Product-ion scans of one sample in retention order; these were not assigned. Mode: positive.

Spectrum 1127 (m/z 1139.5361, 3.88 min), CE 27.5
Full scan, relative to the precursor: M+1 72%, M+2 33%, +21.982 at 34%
86.0967=99
104.1073=42
146.9824=67
487.2820=57
488.2860=50
546.3546=57
547.3591=66
548.3623=22
616.1791=999
657.2056=34
1139.5341=26

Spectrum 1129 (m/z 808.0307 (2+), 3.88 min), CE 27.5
131.0699=204
133.0856=862
139.8140=192
177.1122=232
184.0741=257
195.2072=252
241.7868=303
247.2771=283
283.8290=259
309.2815=706
311.2964=605
487.2834=902
546.3585=999
1205.8855=431

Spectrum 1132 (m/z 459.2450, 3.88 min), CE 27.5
91.9521=589
102.9487=329
146.9821=386
150.1686=378
192.2212=350
232.8882=347
459.2489=999

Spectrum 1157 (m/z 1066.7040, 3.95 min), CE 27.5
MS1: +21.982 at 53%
91.9494=100
91.9544=53
104.1073=999
131.9866=45
526.9007=50
543.3365=60
605.8671=54

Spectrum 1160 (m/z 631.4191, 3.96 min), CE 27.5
76.9666=420
89.0601=772
91.9488=883
91.9540=999
95.0926=536
111.0864=475
337.2117=591
593.1741=609

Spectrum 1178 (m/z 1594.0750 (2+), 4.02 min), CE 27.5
487.2809=620
488.2841=175
538.3885=42
546.3547=999
547.3578=355
548.3580=21
1069.7216=98
1070.7245=86

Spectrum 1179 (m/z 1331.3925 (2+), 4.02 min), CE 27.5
487.2810=780
488.2843=116
538.3892=35
546.3548=999
547.3579=174
1069.7198=85
1070.7242=37

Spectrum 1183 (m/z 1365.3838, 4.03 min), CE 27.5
104.1073=999
114.1495=30
146.9822=44
179.0689=29
311.9504=30
341.3076=45
405.0680=35
487.2814=878
507.1132=34
546.3547=730
547.3578=39
636.1960=40
765.2123=34
1044.3156=35

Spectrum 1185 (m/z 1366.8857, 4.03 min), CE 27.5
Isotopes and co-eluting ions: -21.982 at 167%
104.1073=999
105.1111=75
146.9822=83
325.3996=30
419.0437=28
487.2156=51
487.2811=769
488.2847=301
546.3544=615
546.5773=32
547.3583=307
548.3577=48
751.2230=33
1173.0441=30

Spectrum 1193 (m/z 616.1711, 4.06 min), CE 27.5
58.9836=41
91.9492=103
91.9546=93
98.9188=52
190.1353=49
352.1357=68
371.9644=53
557.1686=311
578.4642=60
616.1796=999

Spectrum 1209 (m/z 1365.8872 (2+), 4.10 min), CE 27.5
309.4621=21
317.5476=22
384.9925=27
487.2811=655
488.2869=94
538.3848=23
546.3546=999
547.3581=164
549.0644=23
761.9188=28
872.0367=27
1069.7205=150
1070.7118=41
2621.0967=34

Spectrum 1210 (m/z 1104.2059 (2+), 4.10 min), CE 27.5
258.5726=21
341.3067=31
358.4916=24
443.7816=20
487.2810=836
487.3533=27
488.2845=162
538.3881=29
546.3546=999
547.3574=223
1069.7233=70
1428.1471=30
1513.5562=29

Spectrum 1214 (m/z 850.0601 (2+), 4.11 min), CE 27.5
131.0704=34
133.0862=285
141.6371=29
177.1122=87
200.4921=33
204.2291=29
209.2508=31
274.5592=32
309.2798=105
311.2954=999
312.2985=229
340.4999=36
486.5123=42
1045.9803=47

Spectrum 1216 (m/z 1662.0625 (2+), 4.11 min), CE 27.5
283.1420=77
349.0210=70
394.2631=83
487.2809=465
488.2914=100
546.3548=999
547.3583=260
856.1793=83
1030.6876=99
1069.7219=138
1096.9338=94
1432.3247=112
2354.6572=128

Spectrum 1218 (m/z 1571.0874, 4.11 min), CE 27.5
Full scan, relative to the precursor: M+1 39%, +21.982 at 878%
146.6624=140
156.5547=136
184.0739=665
194.3778=181
238.1533=173
362.4789=196
487.2831=691
524.3738=999
546.3555=424
554.3423=249
570.3807=261
766.5998=262
1126.6135=260
1373.9292=287

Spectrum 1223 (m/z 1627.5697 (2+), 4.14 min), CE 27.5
243.5535=259
360.8234=319
487.2816=559
546.3557=999
704.1005=396
752.8845=402
1122.2448=389
1439.1644=448
2303.8091=482
2555.7300=500

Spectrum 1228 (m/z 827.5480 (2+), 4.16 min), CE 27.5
133.0864=315
156.7564=52
175.2461=56
177.1125=64
191.2560=50
303.1321=56
309.2785=147
310.2827=85
311.2950=999
328.9696=58
371.5084=67
645.7676=71
850.1290=69
965.9302=105

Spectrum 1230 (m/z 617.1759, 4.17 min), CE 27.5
59.9073=52
86.0968=106
91.9502=160
91.9553=53
146.9823=463
184.0739=999
216.8711=51
345.1074=58
412.3479=80
434.3352=102
558.1653=89
617.1832=412

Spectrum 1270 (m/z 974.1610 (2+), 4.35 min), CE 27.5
135.4510=169
138.0556=147
162.4094=147
204.5660=199
247.1440=207
309.1235=316
309.2798=999
318.7050=228
505.2582=289
1234.7195=304
1589.1539=397
1774.4918=325

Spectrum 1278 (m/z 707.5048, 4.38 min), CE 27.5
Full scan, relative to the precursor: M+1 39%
91.9486=126
91.9533=178
409.2590=203
570.4694=120
707.5089=999

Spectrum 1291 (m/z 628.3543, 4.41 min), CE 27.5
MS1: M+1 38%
86.9590=134
91.9518=517
104.1075=999
180.0688=186
184.0745=231
310.3461=153
396.0108=171
501.2980=912
560.3714=450
600.9384=155

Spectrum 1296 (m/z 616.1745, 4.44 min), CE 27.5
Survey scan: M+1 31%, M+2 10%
60.9501=107
80.1113=114
91.9519=495
301.0329=119
433.2871=120
459.8979=127
531.2904=129
557.1655=304
616.1789=999

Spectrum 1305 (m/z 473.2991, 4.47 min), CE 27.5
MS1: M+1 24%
71.0434=456
73.0323=605
91.9541=672
473.2988=999

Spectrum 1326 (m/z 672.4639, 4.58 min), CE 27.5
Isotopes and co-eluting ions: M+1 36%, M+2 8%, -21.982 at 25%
57.9571=25
89.0600=29
91.9514=64
177.1160=27
219.1756=110
313.2740=162
647.9295=34
672.4674=999

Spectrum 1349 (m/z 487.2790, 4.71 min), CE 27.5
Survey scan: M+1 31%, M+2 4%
59.9256=96
68.0874=118
91.9527=257
101.9199=109
146.9825=604
216.0245=122
261.9554=132
341.3072=201
353.3857=116
380.0612=155
487.2822=999

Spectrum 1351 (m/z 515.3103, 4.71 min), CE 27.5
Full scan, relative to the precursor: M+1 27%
91.9523=563
130.9750=161
146.9820=999
235.8627=187
344.8676=175
369.3359=271
390.1030=194
405.4270=198
497.9755=174
515.3114=805

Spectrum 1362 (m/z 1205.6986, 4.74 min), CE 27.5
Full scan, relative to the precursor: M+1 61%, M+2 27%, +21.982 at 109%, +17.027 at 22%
91.9523=254
126.0552=280
133.0865=135
133.9831=103
138.0549=167
144.0665=382
168.0659=179
186.0770=999
204.0873=974
366.1399=324
629.0547=119
948.2087=124

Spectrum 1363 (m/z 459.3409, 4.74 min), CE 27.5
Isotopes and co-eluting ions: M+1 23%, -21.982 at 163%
51.0378=42
51.0779=15
91.9494=72
146.9828=25
269.8101=22
313.2761=32
459.3431=999

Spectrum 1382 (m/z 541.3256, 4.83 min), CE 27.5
91.9493=612
91.9546=593
127.1268=286
146.9827=446
252.9500=279
541.3293=999

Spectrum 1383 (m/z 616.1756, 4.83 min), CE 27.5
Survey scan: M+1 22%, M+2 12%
67.0846=169
91.9477=257
91.9530=570
98.9392=198
104.1073=999
525.4216=224
557.1651=358
557.3088=244
616.1778=696

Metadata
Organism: Mus musculus
Acquired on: Thermo Q Exactive Orbitrap
Study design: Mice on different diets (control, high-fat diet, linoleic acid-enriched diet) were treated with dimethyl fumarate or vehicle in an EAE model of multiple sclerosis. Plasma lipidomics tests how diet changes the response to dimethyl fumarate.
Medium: linoleic acid-enriched diet
Material: blood plasma
Treatment: dimethyl fumarate
Run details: chromatography: Reversed phase; Thermo Acclaim C30 (150 x 2.1mm,3um); sample source: Plasma
Title: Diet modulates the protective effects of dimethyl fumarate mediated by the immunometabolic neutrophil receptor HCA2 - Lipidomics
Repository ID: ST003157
